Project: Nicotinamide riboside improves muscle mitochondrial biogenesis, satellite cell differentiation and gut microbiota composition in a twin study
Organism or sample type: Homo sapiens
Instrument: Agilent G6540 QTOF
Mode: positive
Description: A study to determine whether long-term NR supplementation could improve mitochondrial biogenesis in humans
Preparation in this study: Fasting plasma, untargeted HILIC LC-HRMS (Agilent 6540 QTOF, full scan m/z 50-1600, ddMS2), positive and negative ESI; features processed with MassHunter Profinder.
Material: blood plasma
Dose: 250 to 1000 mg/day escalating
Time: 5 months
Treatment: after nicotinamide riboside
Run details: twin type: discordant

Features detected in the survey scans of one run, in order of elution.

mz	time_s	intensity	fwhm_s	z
364.341	521	5.4e2	12	-
556.443	521	5.3e2	26	-
322.285	521	5.1e2	7	-
227.169	523	4.6e2	10	-
393.294	523	4.2e2	5	-
556.438	523	4.2e2	5	-
358.093	523	4.2e2	5	-
316.320	523	4.1e2	9	-
229.197	524	5.2e2	24	-
279.158	525	4.4e2	12	-
251.185	525	4.0e2	9	-
132.102	526	9.9e2	7	-
225.131	526	7.7e2	24	-
157.134	526	5.3e2	16	-
243.287	526	5.2e2	11	-
152.947	526	4.3e2	31	-
103.049	527	6.3e2	4	-
177.958	527	5.8e2	8	-
276.196	527	9.6e2	10	-
675.674	527	4.2e2	23	-
372.345	527	3.9e2	6	-
395.352	528	5.7e2	4	-
166.122	528	3.9e2	10	-
322.282	528	3.8e2	5	-
218.982	529	5.8e2	18	-
244.189	529	8.8e2	6	-
157.170	529	6.5e2	8	-
273.253	529	4.9e2	21	-
172.956	529	4.1e2	15	-
211.002	530	7.0e2	4	-
271.917	530	5.1e2	12	-
384.398	531	5.2e2	9	-
151.035	531	3.8e2	6	-
556.440	532	4.9e2	7	-
358.370	532	3.9e2	9	-
527.433	532	5.6e2	6	-
199.129	533	7.4e2	17	-
708.508	533	5.4e2	35	-
395.168	533	3.9e2	15	-
212.145	534	7.2e2	14	-
340.353	534	5.6e2	16	-
103.050	534	5.2e2	4	-
384.344	535	7.2e2	5	-
214.253	535	5.3e2	9	-
226.180	535	4.4e2	6	-
358.365	535	3.8e2	15	-
380.339	535	5.6e2	3	-
565.565	535	4.8e2	49	-
272.232	535	4.6e2	13	-
211.086	535	4.5e2	7	-
308.293	536	5.7e2	8	-
181.170	536	3.7e2	27	-
203.064	537	3.9e2	4	-
109.076	537	1.1e3	7	-
195.184	537	6.9e2	7	-
394.165	538	9.6e2	15	-
124.039	538	3.8e2	18	-
385.349	538	4.1e2	10	-
137.069	539	6.0e2	7	-
428.335	539	5.1e2	18	-
675.676	539	4.6e2	25	-
570.460	540	6.0e2	6	-
336.323	541	9.2e2	13	-
177.957	541	6.0e2	9	-
380.335	541	4.3e2	7	-
266.221	541	4.0e2	12	-
226.182	541	5.0e2	9	-
141.959	542	1.2e3	5	-
244.191	543	8.9e2	45	-
350.325	543	7.2e2	10	-
322.284	543	5.5e2	4	-
165.112	543	4.8e2	15	-
340.346	543	4.4e2	9	-
393.294	543	3.9e2	13	-
172.956	544	6.0e2	3	-
336.317	544	5.2e2	7	-
439.382	544	6.3e2	6	-
203.065	545	4.0e2	4	-
225.131	546	6.2e2	12	-
199.129	546	5.3e2	7	-
111.056	546	4.8e2	4	-
378.323	546	3.8e2	6	-
380.337	547	6.2e2	4	-
142.097	547	5.8e2	9	-
279.159	547	5.4e2	6	-
272.231	547	3.8e2	6	-
157.135	548	5.5e2	7	-
358.369	548	5.1e2	20	-
143.117	548	5.7e2	15	-
325.200	548	4.0e2	34	-
145.076	549	6.7e2	8	-
600.466	549	4.8e2	8	-
369.384	549	4.2e2	10	-
284.294	549	6.2e2	33	-
157.171	549	5.1e2	10	-
151.035	549	4.9e2	9	-
336.321	550	6.0e2	6	-
395.354	550	4.1e2	10	-
243.289	551	4.2e2	3	-
218.983	551	6.4e2	14	-
413.266	551	4.7e2	15	-
336.325	552	8.5e2	10	-
199.133	552	7.0e2	5	-
227.172	552	5.2e2	9	-
496.422	552	4.4e2	12	-
139.050	553	5.9e2	8	-
172.956	554	8.1e2	3	-
364.341	554	4.1e2	4	-
123.085	554	6.7e2	18	-
229.199	555	6.7e2	20	-
709.512	555	4.5e2	7	-
123.055	555	4.3e2	21	-
271.916	555	4.8e2	18	-
429.404	555	4.2e2	17	-
358.092	555	4.0e2	6	-
322.287	556	5.8e2	10	-
162.126	556	4.1e2	7	-
193.142	557	8.8e2	12	-
584.473	557	4.7e2	7	-
378.321	557	4.6e2	6	-
210.159	557	4.2e2	5	-
129.102	557	6.3e2	8	-
212.144	557	6.0e2	18	-
288.289	558	1.1e3	20	-
209.137	558	5.0e2	12	-
90.935	559	4.2e2	13	-
239.149	559	4.1e2	10	-
143.117	559	6.3e2	3	-
251.185	559	4.8e2	4	-
123.082	559	3.8e2	6	-
112.039	560	5.4e2	14	-
145.985	560	4.8e2	15	-
181.134	560	4.1e2	4	-
203.064	561	4.4e2	7	-
208.133	562	7.2e2	4	-
395.167	562	5.0e2	4	-
316.321	562	4.6e2	9	-
239.082	563	5.9e2	26	-
708.511	563	6.0e2	21	-
152.947	563	4.5e2	18	-
496.419	564	4.8e2	6	-
364.340	565	4.7e2	20	-
225.129	565	5.5e2	4	-
325.203	565	4.4e2	11	-
168.121	566	1.1e3	6	-
132.102	566	1.2e3	5	-
350.329	566	7.0e2	12	-
165.112	566	6.2e2	6	-
226.160	566	5.8e2	8	-
193.974	566	4.9e2	19	-
255.943	566	3.9e2	4	-
358.369	569	5.8e2	18	-
340.349	570	4.9e2	4	-
322.285	570	4.7e2	9	-
325.201	570	5.5e2	10	-
419.315	570	5.3e2	10	-
212.145	570	4.7e2	7	-
251.184	571	5.3e2	4	-
111.055	571	5.2e2	27	-
422.325	571	5.1e2	7	-
145.983	571	4.0e2	6	-
112.039	571	6.6e2	9	-
223.153	571	4.2e2	4	-
227.173	571	4.1e2	3	-
225.131	572	5.8e2	6	-
780.635	572	5.0e2	10	-
271.915	572	4.4e2	13	-
226.160	572	3.8e2	4	-
279.159	573	5.4e2	20	-
435.322	573	1.0e3	45	-
114.065	573	4.8e2	6	-
570.463	573	4.1e2	6	-
123.085	574	7.2e2	19	-
496.423	574	5.5e2	5	-
225.134	574	3.7e2	5	-
222.113	575	1.4e3	24	-
145.076	575	6.5e2	11	-
124.038	575	6.4e2	4	-
384.350	575	6.2e2	6	-
203.064	575	4.6e2	12	-
162.127	575	4.0e2	16	-
218.983	576	4.1e2	18	-
393.290	576	4.1e2	15	-
197.126	576	4.8e2	6	-
123.056	576	4.0e2	4	-
538.538	577	4.3e2	4	-
199.129	578	4.4e2	7	-
203.066	579	4.3e2	6	-
1229.012	579	4.2e2	20	-
271.916	579	5.8e2	4	-
556.442	579	5.4e2	37	-
227.175	579	5.3e2	9	-
584.474	579	3.9e2	18	-
570.457	580	1.0e3	2	-
208.134	581	7.1e2	11	-
452.394	581	5.9e2	27	-
316.322	581	3.9e2	9	-
288.290	582	1.1e3	75	1
225.132	582	6.0e2	3	-
151.035	583	5.1e2	15	-
